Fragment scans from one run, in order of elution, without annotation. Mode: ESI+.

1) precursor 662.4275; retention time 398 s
vs >60%: 209.1423 | s 25-60%: 391.2596 231.1554 133.0858 417.2750 347.2345 | m 5-25%: 373.2505 89.0607 177.1120 656.3941 345.2542 253.1688 275.1817 306.1993

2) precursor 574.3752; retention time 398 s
vs >60%: 209.1417 | s 25-60%: 391.2606 231.1546 347.2350 133.0860 | m 5-25%: 373.2497 417.2755 89.0602 319.2399 345.2548 350.2262 275.1802 392.2645 405.2416

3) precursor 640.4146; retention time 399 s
vs >60%: 209.1418 | s 25-60%: 391.2608 231.1552 133.0853 347.2350 | m 5-25%: 417.2768 373.2497 89.0604 275.1811 319.2397 345.2562 253.1675 177.1124 297.1943

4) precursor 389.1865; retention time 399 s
vs >60%: 270.1483 | s 25-60%: 389.1864 332.1532 | m 5-25%: 255.1260 271.1513 361.1946 347.1790 202.1233 120.0448 333.1519 256.1282 | w <5%: 345.1607 242.1551 317.1306

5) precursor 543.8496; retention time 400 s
vs >60%: 209.1418 | s 25-60%: 391.2607 347.2349 | m 5-25%: 373.2508 231.1557 133.0870 319.2386 89.0604 417.2758 392.2610 345.2549 177.1129 328.2124 306.1985

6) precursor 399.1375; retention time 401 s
vs >60%: 216.1385 | s 25-60%: 399.1378 188.1072 | m 5-25%: 201.1149 217.1415 202.1213 187.0986 173.0832 174.0904 | w <5%: 148.0749 161.0848 301.1331 176.1069 250.0850

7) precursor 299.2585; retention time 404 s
vs >60%: 254.1419 257.1291 | s 25-60%: 270.1305 284.1523 255.1153 | m 5-25%: 269.1644 243.1116 256.1155 271.1448 229.1013 269.1304 285.0800 228.0854 239.1230

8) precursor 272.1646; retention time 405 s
vs >60%: 270.3164 | s 25-60%: 158.1893 | m 5-25%: 230.1520 256.1331 257.1359 187.0991 272.1644 202.1228 218.1541 215.1339 239.1270 | w <5%: 159.1919 186.0883 231.1606

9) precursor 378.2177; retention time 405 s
vs >60%: 291.1617 | s 25-60%: 306.1846 | m 5-25%: 292.1660 290.1543 307.1891 | w <5%: 246.1257 226.1591 333.1354

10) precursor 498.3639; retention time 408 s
vs >60%: 199.1697 | m 5-25%: 200.1731 470.3069 482.3430 | w <5%: 254.1543 471.3101 485.3291

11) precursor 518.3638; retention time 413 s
vs >60%: 518.3640 230.1538 354.2444 516.3497 | s 25-60%: 178.1232 231.1634 355.2477 336.2327 500.3524 | m 5-25%: 326.2135 515.3585 216.1387 247.1695 191.1429

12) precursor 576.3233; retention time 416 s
vs >60%: 576.3231 561.2997 | s 25-60%: 562.3032 | m 5-25%: 518.2819 519.2840 503.2608 546.2759 563.3050 227.2008 | w <5%: 205.1588 219.1747 547.2808 504.2618 310.1820

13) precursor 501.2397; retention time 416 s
vs >60%: 427.2029 | s 25-60%: 501.2392 | m 5-25%: 428.2060 483.2301 471.1933 426.1919 195.0028 442.2233 484.2275 498.3409 472.2001 441.2167 429.2071 499.3410

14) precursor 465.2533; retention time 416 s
vs >60%: 465.2545 | m 5-25%: 439.2414 433.1952 450.2314 437.2266 435.2044 | w <5%: 451.2369 434.1950 436.2158 425.2237 421.1927 422.1976 375.2122 449.2290

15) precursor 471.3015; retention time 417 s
vs >60%: 471.3020 | m 5-25%: 469.2848 439.2358 | w <5%: 440.2445 425.2246 468.2953 454.2671 442.2617 401.2181 455.2705 416.2473 443.2702 428.1798 441.2565

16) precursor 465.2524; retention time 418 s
vs >60%: 465.2545 | m 5-25%: 439.2339 433.1963 218.1489 450.2253 202.1250 434.2004 463.2747 462.3680 463.2370 | w <5%: 410.2709 437.2155 449.2375 394.1737

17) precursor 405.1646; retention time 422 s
vs >60%: 375.1171 390.1412 205.0563 | s 25-60%: 187.0994 357.1612 | m 5-25%: 376.1212 347.1222 186.0914 362.1441 391.1434 218.0644 375.2079 342.1372 405.1610

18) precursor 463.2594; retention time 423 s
vs >60%: 399.2040 442.2221 | s 25-60%: 384.1808 225.1848 344.1548 359.1786 401.1875 | m 5-25%: 427.1988 400.2032 360.1806 443.2237 460.2624 460.2395 356.1911

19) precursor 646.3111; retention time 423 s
vs >60%: 646.3114 | s 25-60%: 429.2545 | m 5-25%: 614.3044 644.3506 430.2594 631.2850 227.2007 616.2617 615.3066 643.4076 414.2322 632.2894 | w <5%: 417.2529 617.2709

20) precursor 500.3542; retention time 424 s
vs >60%: 500.3534 294.1863 | s 25-60%: 151.1123 268.1720 202.1224 498.3370 295.1892 279.1619 | m 5-25%: 123.1180 217.1597 216.1397 280.1688 226.1246 230.1563

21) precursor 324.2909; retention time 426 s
vs >60%: 167.0871 195.0815 223.0764 | s 25-60%: 202.1238 205.0692 179.0856 309.1386 233.0595 178.0776 | m 5-25%: 278.1540 177.0699 250.1207 266.1191 196.0829

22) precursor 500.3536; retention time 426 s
vs >60%: 498.3377 294.1863 500.3525 | s 25-60%: 268.1700 | m 5-25%: 468.2922 279.1617 295.1890 230.1544 254.1537 292.1717 469.2910 440.2926 242.1553 229.1596

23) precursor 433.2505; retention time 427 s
vs >60%: 386.1998 | s 25-60%: 371.1763 401.2236 387.2030 | m 5-25%: 361.1919 385.1927 200.1073 369.1959 357.1611 346.1680 372.1797 215.1315 225.1155 188.1080

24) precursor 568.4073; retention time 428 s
vs >60%: 225.1858 | m 5-25%: 269.2120 226.1893 183.1728 242.2862 133.0878 202.1230 89.0610 566.3362 565.3723 165.1646 209.1429 184.1783 551.3761

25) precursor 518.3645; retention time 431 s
vs >60%: 230.1556 518.3663 295.1889 354.2459 489.2575 294.1861 | s 25-60%: 500.3546 178.1241 231.1602 336.2345 490.2630 | m 5-25%: 216.1369 184.0739 326.2114

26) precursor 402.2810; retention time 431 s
vs >60%: 402.2805 | m 5-25%: 373.1551 228.1384 | w <5%: 377.1082 372.2334 133.0641 374.1584 388.1816 386.1627 200.1079 386.2519 254.1555 324.1620 374.2515

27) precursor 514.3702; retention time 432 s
vs >60%: 294.1861 | s 25-60%: 279.1627 | m 5-25%: 295.1893 514.3707 230.1547 234.1297 468.3289 280.1684 268.1729 264.1405 278.1554 482.3440 | w <5%: 250.1221 354.2420

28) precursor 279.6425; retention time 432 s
vs >60%: 243.1088 | s 25-60%: 257.1063 173.0836 | m 5-25%: 236.0977 145.0909 248.1009 235.1059 227.0981 234.1036 219.1584 162.0918 229.1106 265.1240 249.1074

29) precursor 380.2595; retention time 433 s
vs >60%: 380.2616 | s 25-60%: 364.2289 | m 5-25%: 297.1482 365.2303 202.1240 227.1446 315.1563 378.3234 230.1522 339.1567

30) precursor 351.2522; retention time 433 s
vs >60%: 351.2523 | m 5-25%: 218.1547 202.1222 173.0835 322.1115 322.3104 | w <5%: 349.1846 188.1072 174.0924 175.0980 252.1466 266.1535 349.2622 254.1535

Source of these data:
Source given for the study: food metagenome
MS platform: maXis
Sample: method: C18 RP-UHPLC, positive mode, maXis Impact; extract: ethanol
Study: GFOP - Food - Plate8 normalLQ
Tags: Global FoodOmics, GFOP, food, beverage, liquid, metabolome
Accession: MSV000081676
